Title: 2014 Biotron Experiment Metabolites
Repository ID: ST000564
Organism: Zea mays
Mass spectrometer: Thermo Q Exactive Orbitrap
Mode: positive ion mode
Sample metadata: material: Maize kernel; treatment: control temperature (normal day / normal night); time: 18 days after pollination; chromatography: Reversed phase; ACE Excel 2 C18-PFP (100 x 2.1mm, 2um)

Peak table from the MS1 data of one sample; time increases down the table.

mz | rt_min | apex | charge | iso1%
231.1342 | 0.89 | 1.7e5 | - | -
139.0523 | 0.89 | 1.5e5 | - | -
275.1350 | 0.89 | 1.5e5 | - | -
235.0603 | 0.89 | 1.5e5 | - | -
206.1026 | 0.89 | 1.4e5 | - | -
169.0497 | 0.89 | 1.3e5 | - | -
286.1133 | 0.89 | 1.2e5 | - | -
71.0500 | 0.89 | 1.2e5 | - | -
279.0476 | 0.89 | 4.8e5 | - | -
177.0759 | 0.89 | 3.7e5 | - | -
114.0555 | 0.89 | 3.2e5 | - | -
590.0891 | 0.89 | 2.6e5 | - | -
295.1028 | 0.89 | 2.4e5 | - | -
173.0212 | 0.89 | 2.4e5 | - | -
614.1810 | 0.89 | 2.2e5 | - | -
123.5947 | 0.89 | 1.9e5 | - | -
110.0606 | 0.89 | 1.8e5 | - | -
653.2346 | 0.89 | 1.7e5 | - | -
441.1002 | 0.89 | 1.7e5 | - | -
314.1083 | 0.89 | 1.5e5 | - | -
119.0707 | 0.89 | 1.2e5 | - | -
558.0876 | 0.89 | 9.9e4 | - | -
96.0451 | 0.89 | 9.6e4 | - | -
175.1079 | 0.90 | 1.4e6 | 1 | 7
187.0003 | 0.90 | 4.9e5 | - | -
225.0160 | 0.90 | 4.7e5 | - | -
324.0594 | 0.90 | 3.8e5 | - | -
463.1853 | 0.90 | 2.6e5 | - | -
136.0621 | 0.90 | 2.1e5 | - | -
131.0705 | 0.90 | 2.1e5 | - | -
112.0763 | 0.90 | 1.5e5 | - | -
114.0303 | 0.90 | 1.4e5 | - | -
113.0005 | 0.90 | 1.3e5 | - | -
386.1661 | 0.90 | 1.3e5 | - | -
140.9950 | 0.90 | 1.2e5 | - | -
140.0709 | 0.90 | 1.2e5 | - | -
113.0464 | 0.90 | 1.2e5 | - | -
125.0966 | 0.90 | 1.2e5 | - | -
157.0863 | 0.90 | 9.3e4 | - | -
142.0501 | 0.90 | 8.4e4 | - | -
541.1409 | 0.90 | 8.0e5 | 2 | 46
704.7146 | 0.90 | 7.1e5 | 2 | 46
119.0166 | 0.90 | 5.2e5 | - | -
549.0931 | 0.90 | 2.7e5 | - | -
875.2714 | 0.90 | 2.6e5 | 2 | 78
525.1666 | 0.90 | 2.5e5 | - | -
103.0507 | 0.90 | 2.3e5 | - | -
567.1046 | 0.90 | 1.9e5 | - | -
279.0030 | 0.90 | 1.5e5 | - | -
143.0705 | 0.90 | 1.5e5 | - | -
224.0590 | 0.90 | 1.3e5 | - | -
296.0981 | 0.90 | 1.3e5 | - | -
564.2145 | 0.90 | 9.9e4 | - | -
492.1943 | 0.91 | 2.8e5 | - | -
136.0429 | 0.91 | 2.3e5 | - | -
124.0397 | 0.91 | 2.1e5 | - | -
294.0033 | 0.91 | 2.0e5 | - | -
368.1133 | 0.91 | 1.6e5 | - | -
738.1516 | 0.91 | 1.5e5 | - | -
97.0404 | 0.91 | 1.4e5 | - | -
622.2199 | 0.91 | 1.4e5 | - | -
783.2178 | 0.91 | 1.1e5 | - | -
158.0814 | 0.91 | 1.1e5 | - | -
839.2657 | 0.91 | 9.8e4 | - | -
226.1286 | 0.91 | 8.8e4 | - | -
599.1763 | 0.91 | 2.0e5 | - | -
228.1446 | 0.91 | 1.4e5 | - | -
157.1227 | 0.91 | 9.5e4 | - | -
141.0661 | 0.91 | 8.7e4 | - | -
513.1222 | 0.91 | 8.7e4 | - | -
169.0584 | 0.92 | 2.2e5 | - | -
143.0343 | 0.92 | 1.6e5 | - | -
155.0295 | 0.92 | 1.1e5 | - | -
189.1600 | 0.92 | 1.0e5 | - | -
118.0507 | 0.92 | 9.7e4 | - | -
282.0783 | 0.93 | 5.9e5 | 2 | 26
207.0523 | 0.93 | 5.4e5 | - | -
140.5390 | 0.93 | 4.1e5 | - | -
497.1481 | 0.93 | 4.1e5 | 1 | 24
134.9968 | 0.93 | 2.8e5 | - | -
163.9769 | 0.93 | 2.1e5 | - | -
119.0820 | 0.93 | 2.1e5 | - | -
518.1508 | 0.93 | 1.4e5 | - | -
428.1184 | 0.93 | 1.3e5 | - | -
201.0521 | 0.93 | 1.2e5 | - | -
142.0866 | 0.93 | 9.4e4 | - | -
414.0455 | 0.93 | 9.2e4 | - | -
273.0814 | 0.93 | 9.0e4 | - | -
119.0608 | 0.93 | 8.8e4 | - | -
335.0951 | 0.93 | 4.1e5 | - | -
453.1373 | 0.93 | 3.4e5 | 2 | 35
173.0291 | 0.93 | 1.7e5 | - | -
86.0263 | 0.93 | 1.6e5 | - | -
104.0348 | 0.93 | 1.4e5 | - | -
97.5343 | 0.93 | 1.3e5 | - | -
265.0230 | 0.93 | 1.3e5 | - | -
580.1546 | 0.93 | 1.1e5 | - | -
296.0438 | 0.93 | 9.5e4 | - | -
267.0389 | 0.93 | 8.7e4 | - | -
238.0378 | 0.94 | 6.4e5 | - | -
173.9851 | 0.94 | 1.6e5 | - | -
125.0601 | 0.94 | 1.3e5 | - | -
139.0757 | 0.94 | 1.1e5 | - | -
146.0451 | 0.94 | 8.0e4 | - | -
281.0709 | 0.94 | 1.2e6 | 2 | 24
146.1654 | 0.94 | 3.8e5 | - | -
116.9864 | 0.94 | 3.1e5 | - | -
289.0566 | 0.94 | 2.5e5 | 2 | 27
129.0308 | 0.94 | 1.8e5 | - | -
131.5339 | 0.94 | 1.3e5 | - | -
130.5260 | 0.94 | 1.3e5 | - | -
148.5366 | 0.94 | 1.3e5 | - | -
389.0362 | 0.94 | 8.3e4 | - | -
139.5311 | 0.95 | 6.2e5 | - | -
158.0126 | 0.95 | 1.2e5 | - | -
170.0426 | 0.95 | 1.2e5 | - | -
306.2137 | 0.95 | 8.1e4 | - | -
156.0424 | 0.95 | 3.7e5 | - | -
148.0140 | 0.95 | 1.1e5 | - | -
518.6518 | 0.95 | 8.3e4 | - | -
132.9587 | 0.96 | 2.4e5 | - | -
723.1872 | 0.96 | 1.2e5 | - | -
479.0478 | 0.96 | 8.3e4 | - | -
150.9691 | 0.96 | 3.2e5 | - | -
705.7183 | 0.96 | 1.3e5 | - | -
360.1318 | 0.96 | 1.3e5 | - | -
876.2750 | 0.96 | 9.6e4 | - | -
140.0685 | 0.97 | 1.3e6 | 1 | 5
106.5395 | 0.97 | 8.7e4 | - | -
95.0316 | 0.97 | 2.7e5 | - | -
525.6688 | 0.97 | 1.3e5 | 2 | 60
365.2879 | 0.97 | 1.1e5 | - | -
104.1192 | 0.97 | 1.0e5 | - | -
387.0874 | 0.98 | 4.8e5 | - | -
385.0925 | 0.98 | 3.2e5 | - | -
225.0348 | 0.98 | 2.5e5 | - | -
542.1426 | 0.98 | 2.5e5 | 1 | 25
405.0979 | 0.98 | 2.4e5 | - | -
136.0353 | 0.98 | 1.4e5 | - | -
386.0436 | 0.98 | 1.2e5 | - | -
182.0338 | 0.98 | 9.5e4 | - | -
769.1938 | 0.98 | 9.2e4 | - | -
365.2939 | 0.98 | 8.9e4 | - | -
130.0582 | 0.98 | 8.1e4 | - | -
704.2137 | 0.98 | 1.2e6 | - | -
712.1997 | 0.98 | 2.5e5 | 2 | 58
243.0455 | 0.98 | 2.3e5 | - | -
208.0307 | 0.98 | 1.5e5 | - | -
385.0443 | 0.98 | 1.3e5 | - | -
354.6100 | 0.98 | 1.3e5 | - | -
567.1519 | 0.98 | 1.1e5 | - | -
138.0309 | 0.98 | 8.9e4 | - | -
406.0129 | 0.98 | 8.4e4 | - | -
883.2584 | 0.98 | 8.3e4 | - | -
367.0814 | 0.99 | 2.8e5 | - | -
372.0806 | 0.99 | 9.3e4 | - | -
482.1854 | 1.00 | 5.6e5 | - | -
370.5850 | 1.00 | 3.5e5 | 1 | 27
369.0298 | 1.00 | 3.0e5 | - | -
405.0510 | 1.00 | 2.8e5 | - | -
221.0597 | 1.00 | 1.9e5 | - | -
739.1592 | 1.00 | 1.5e5 | - | -
185.0424 | 1.00 | 1.5e5 | - | -
542.6445 | 1.00 | 1.1e5 | - | -
576.0978 | 1.00 | 9.1e4 | 1 | 57
387.0404 | 1.00 | 8.8e5 | - | -
82.0272 | 1.00 | 2.0e5 | - | -
203.5638 | 1.00 | 1.7e5 | - | -
354.1086 | 1.01 | 3.2e5 | - | -
220.5575 | 1.01 | 1.0e6 | - | -
176.0112 | 1.01 | 7.5e5 | 1 | 8
191.5406 | 1.01 | 1.7e5 | - | -
213.5490 | 1.01 | 1.4e5 | - | -
363.6011 | 1.01 | 1.0e5 | - | -
428.0798 | 1.01 | 8.6e4 | - | -
108.5370 | 1.01 | 8.5e4 | - | -
396.0345 | 1.02 | 4.1e5 | - | -
159.0133 | 1.02 | 3.6e5 | - | -
182.0291 | 1.02 | 3.6e5 | - | -
141.0140 | 1.02 | 3.0e5 | - | -
86.0264 | 1.02 | 1.8e5 | - | -
201.0468 | 1.02 | 1.7e5 | - | -
364.0934 | 1.02 | 1.5e5 | - | -
407.0459 | 1.02 | 1.4e5 | - | -
116.0476 | 1.02 | 1.2e5 | - | -
406.1324 | 1.02 | 1.2e5 | - | -
483.1885 | 1.02 | 1.1e5 | - | -
276.0168 | 1.02 | 1.1e5 | - | -
111.0238 | 1.02 | 1.1e5 | - | -
411.0989 | 1.02 | 9.5e4 | - | -
370.0830 | 1.02 | 1.1e6 | 1 | 26
219.5386 | 1.02 | 6.9e5 | 2 | 20
275.9930 | 1.02 | 3.7e5 | - | -
443.0482 | 1.02 | 3.1e5 | - | -
149.9613 | 1.02 | 2.4e5 | - | -
240.0273 | 1.02 | 1.7e5 | - | -
388.0429 | 1.02 | 1.6e5 | - | -
191.0390 | 1.03 | 1.2e6 | - | -
502.1533 | 1.03 | 1.1e6 | 1 | 20
427.0763 | 1.03 | 6.4e5 | - | -
168.0136 | 1.03 | 3.4e5 | - | -
199.0254 | 1.03 | 2.4e5 | - | -
113.0196 | 1.03 | 2.4e5 | - | -
397.0427 | 1.03 | 1.3e5 | - | -
433.0934 | 1.03 | 1.0e5 | - | -
172.9773 | 1.03 | 4.8e5 | - | -
192.0558 | 1.03 | 2.1e5 | - | -
167.9717 | 1.03 | 1.2e5 | - | -
170.0094 | 1.03 | 1.2e5 | - | -
216.9798 | 1.03 | 9.6e4 | - | -
221.5363 | 1.03 | 9.4e4 | - | -
209.0497 | 1.04 | 3.0e5 | - | -
220.5388 | 1.04 | 2.3e5 | - | -
202.0407 | 1.05 | 1.4e5 | - | -
135.0480 | 1.05 | 8.8e4 | - | -
115.0152 | 1.06 | 1.1e5 | - | -
407.0941 | 1.06 | 1.0e5 | - | -
138.0509 | 1.06 | 1.0e5 | - | -
140.0709 | 1.06 | 8.3e4 | - | -
139.0587 | 1.08 | 1.3e6 | 1 | 6
164.0741 | 1.08 | 2.5e5 | - | -
242.9980 | 1.08 | 1.3e5 | - | -
86.0262 | 1.08 | 9.1e4 | - | -
460.2023 | 1.09 | 9.3e5 | 1 | 20
515.0916 | 1.09 | 5.7e5 | - | -
531.0647 | 1.09 | 3.9e5 | - | -
172.9927 | 1.09 | 3.4e5 | - | -
521.1093 | 1.09 | 1.7e5 | - | -
118.0729 | 1.09 | 1.4e5 | - | -
339.0504 | 1.09 | 1.3e5 | - | -
521.0614 | 1.09 | 1.0e5 | - | -
359.0090 | 1.09 | 9.4e4 | - | -
368.0036 | 1.09 | 9.0e4 | - | -
127.0756 | 1.10 | 1.6e5 | - | -
160.0970 | 1.10 | 8.1e4 | - | -
196.0088 | 1.11 | 1.4e5 | - | -
516.0965 | 1.11 | 1.1e5 | - | -
211.0195 | 1.11 | 9.7e4 | - | -
230.9783 | 1.11 | 8.3e4 | - | -
532.0689 | 1.11 | 8.3e4 | - | -
236.9919 | 1.11 | 1.4e5 | - | -
260.0461 | 1.11 | 1.3e5 | - | -
280.0849 | 1.11 | 1.0e5 | - | -
248.9888 | 1.11 | 8.9e4 | - | -
206.9590 | 1.12 | 1.9e5 | - | -
232.0132 | 1.12 | 1.5e5 | - | -
256.9771 | 1.12 | 1.2e5 | - | -
325.0601 | 1.12 | 1.1e5 | - | -
277.9726 | 1.12 | 1.0e5 | - | -
344.0344 | 1.12 | 8.5e4 | - | -
322.9695 | 1.12 | 4.2e5 | - | -
259.0527 | 1.12 | 2.5e5 | - | -
177.0234 | 1.12 | 2.1e5 | - | -
324.9696 | 1.12 | 8.2e4 | - | -
306.9973 | 1.13 | 1.0e6 | - | -
197.0039 | 1.13 | 8.1e5 | - | -
140.0052 | 1.13 | 7.2e5 | - | -
144.9978 | 1.13 | 3.7e5 | - | -
293.0089 | 1.13 | 3.5e5 | - | -
321.9616 | 1.13 | 3.0e5 | - | -
324.0593 | 1.13 | 2.8e5 | - | -
312.9669 | 1.13 | 2.5e5 | - | -
214.0026 | 1.13 | 2.4e5 | - | -
107.5054 | 1.13 | 2.1e5 | - | -
124.0396 | 1.13 | 1.9e5 | - | -
228.9824 | 1.13 | 1.8e5 | - | -
118.0537 | 1.13 | 1.7e5 | - | -
287.0523 | 1.13 | 1.6e5 | - | -
89.0353 | 1.13 | 1.6e5 | - | -
441.0186 | 1.13 | 1.0e5 | - | -
135.0292 | 1.13 | 1.0e5 | - | -
247.9618 | 1.13 | 8.7e4 | - | -
131.0000 | 1.13 | 3.8e5 | - | -
137.0238 | 1.13 | 2.9e5 | - | -
118.1009 | 1.13 | 1.9e5 | - | -
197.0482 | 1.13 | 1.6e5 | - | -
112.0511 | 1.13 | 1.5e5 | - | -
176.9977 | 1.13 | 1.4e5 | - | -
291.0198 | 1.13 | 1.0e5 | - | -
221.0134 | 1.14 | 4.2e5 | 2 | 14
233.9460 | 1.14 | 2.6e5 | - | -
126.0175 | 1.14 | 1.3e5 | - | -
89.0241 | 1.15 | 3.5e5 | - | -
256.0815 | 1.15 | 1.5e5 | - | -
127.0505 | 1.15 | 9.2e4 | - | -
246.9932 | 1.15 | 8.4e4 | - | -
332.9732 | 1.15 | 8.4e4 | - | -
154.5041 | 1.15 | 4.0e5 | - | -
183.0052 | 1.15 | 2.3e5 | - | -
203.0037 | 1.15 | 1.7e5 | - | -
231.9753 | 1.15 | 9.9e4 | - | -
308.0004 | 1.15 | 9.5e4 | - | -
178.9932 | 1.16 | 8.1e5 | - | -
190.9867 | 1.16 | 8.1e5 | - | -
229.9745 | 1.16 | 6.2e5 | - | -
176.0921 | 1.16 | 4.4e5 | - | -
208.9972 | 1.16 | 4.0e5 | - | -
184.9773 | 1.16 | 2.6e5 | - | -
125.0238 | 1.16 | 2.5e5 | - | -
114.0081 | 1.16 | 2.1e5 | - | -
324.0705 | 1.16 | 2.0e5 | - | -
105.0025 | 1.16 | 1.7e5 | - | -
204.9927 | 1.16 | 1.6e5 | - | -
141.0659 | 1.16 | 1.2e5 | - | -
218.9815 | 1.16 | 1.4e6 | 1 | 6
234.9539 | 1.16 | 4.5e5 | - | -
100.0399 | 1.16 | 2.8e5 | - | -
117.0125 | 1.16 | 1.8e5 | - | -
172.0970 | 1.16 | 1.4e5 | - | -
203.1029 | 1.16 | 1.3e5 | - | -
142.0978 | 1.16 | 9.7e4 | - | -
214.9667 | 1.16 | 9.7e4 | - | -
270.9528 | 1.17 | 1.1e5 | - | -
170.0425 | 1.17 | 1.1e5 | - | -
155.9938 | 1.17 | 9.9e4 | - | -
130.9822 | 1.17 | 6.1e5 | - | -
175.0240 | 1.17 | 2.3e5 | - | -
300.5061 | 1.17 | 1.3e5 | - | -
127.0756 | 1.18 | 1.4e5 | - | -
187.0576 | 1.18 | 1.2e5 | - | -
232.9774 | 1.18 | 8.2e4 | - | -
153.9982 | 1.19 | 4.0e5 | - | -
279.0548 | 1.19 | 3.1e5 | - | -
158.9770 | 1.19 | 2.8e5 | - | -
89.1081 | 1.19 | 1.6e5 | - | -
181.9929 | 1.19 | 1.0e5 | - | -
174.0765 | 1.19 | 8.5e4 | - | -
131.1182 | 1.19 | 3.7e5 | - | -
215.0166 | 1.20 | 5.9e5 | - | -
145.5131 | 1.20 | 1.5e5 | - | -
242.0182 | 1.20 | 1.4e5 | - | -
129.0185 | 1.21 | 3.3e5 | - | -
95.0135 | 1.21 | 1.8e5 | - | -
118.0729 | 1.21 | 1.6e5 | - | -
175.5096 | 1.21 | 1.2e5 | - | -
210.0611 | 1.22 | 2.8e5 | - | -
590.0895 | 1.22 | 1.6e5 | - | -
263.0237 | 1.22 | 1.4e5 | - | -
175.0078 | 1.23 | 1.1e6 | - | -
428.0365 | 1.23 | 8.3e5 | 1 | 12
321.1157 | 1.23 | 1.7e5 | - | -
349.1105 | 1.23 | 1.7e5 | - | -
189.0507 | 1.23 | 1.7e5 | - | -
349.0084 | 1.23 | 1.5e5 | - | -
166.0265 | 1.23 | 1.4e5 | - | -
426.9919 | 1.23 | 9.5e4 | - | -
450.0193 | 1.23 | 8.5e4 | - | -
194.0661 | 1.23 | 5.4e5 | - | -
146.5209 | 1.23 | 4.8e5 | - | -
260.9922 | 1.23 | 3.3e5 | - | -
135.0130 | 1.23 | 1.1e5 | - | -
154.5184 | 1.23 | 1.0e5 | - | -
159.0290 | 1.23 | 9.0e4 | - | -
229.9513 | 1.23 | 8.6e4 | - | -
113.0238 | 1.24 | 6.5e5 | - | -
128.5105 | 1.25 | 2.0e5 | - | -
271.9853 | 1.25 | 1.1e5 | - | -
196.0133 | 1.26 | 3.5e5 | - | -
239.0144 | 1.26 | 1.8e5 | - | -
254.0087 | 1.26 | 1.7e5 | - | -
115.0508 | 1.26 | 1.5e5 | - | -
224.0954 | 1.26 | 1.1e5 | - | -
162.1128 | 1.26 | 9.9e4 | - | -
345.0763 | 1.27 | 1.8e5 | - | -
127.0757 | 1.27 | 1.4e5 | - | -
138.0173 | 1.28 | 2.4e5 | - | -
221.0035 | 1.28 | 1.5e5 | - | -
149.0238 | 1.29 | 4.0e5 | - | -
211.1053 | 1.29 | 3.3e5 | - | -
126.0079 | 1.29 | 3.0e5 | - | -
103.5211 | 1.29 | 1.4e5 | - | -
276.9642 | 1.29 | 1.1e5 | - | -
238.9668 | 1.29 | 1.0e5 | - | -
143.0705 | 1.29 | 8.1e4 | - | -
135.0032 | 1.30 | 8.2e4 | - | -
115.0291 | 1.30 | 1.6e5 | - | -
153.0132 | 1.30 | 8.1e4 | - | -
174.9918 | 1.32 | 1.2e5 | - | -
126.0554 | 1.33 | 1.6e5 | - | -
325.0436 | 1.33 | 1.3e6 | 1 | 9
347.0255 | 1.33 | 3.9e5 | - | -
130.0867 | 1.35 | 4.6e5 | 1 | 7
127.0756 | 1.35 | 1.2e5 | - | -
219.0975 | 1.36 | 2.8e5 | - | -
148.0428 | 1.38 | 1.5e5 | - | -
127.0755 | 1.38 | 1.3e5 | - | -
261.0582 | 1.39 | 1.2e5 | - | -
492.1936 | 1.39 | 4.9e5 | 1 | 18
265.0460 | 1.40 | 2.8e5 | 2 | 18
249.0712 | 1.41 | 9.9e4 | - | -
189.1234 | 1.42 | 1.4e6 | 1 | 7
79.5203 | 1.42 | 1.3e5 | - | -
149.9614 | 1.44 | 2.5e5 | - | -
149.0028 | 1.44 | 9.2e4 | - | -
141.0142 | 1.45 | 2.6e5 | - | -
181.9929 | 1.45 | 1.7e5 | - | -
127.0755 | 1.45 | 1.2e5 | - | -
116.9864 | 1.45 | 9.8e4 | - | -
191.9718 | 1.45 | 8.5e4 | - | -
214.9881 | 1.45 | 8.1e4 | - | -
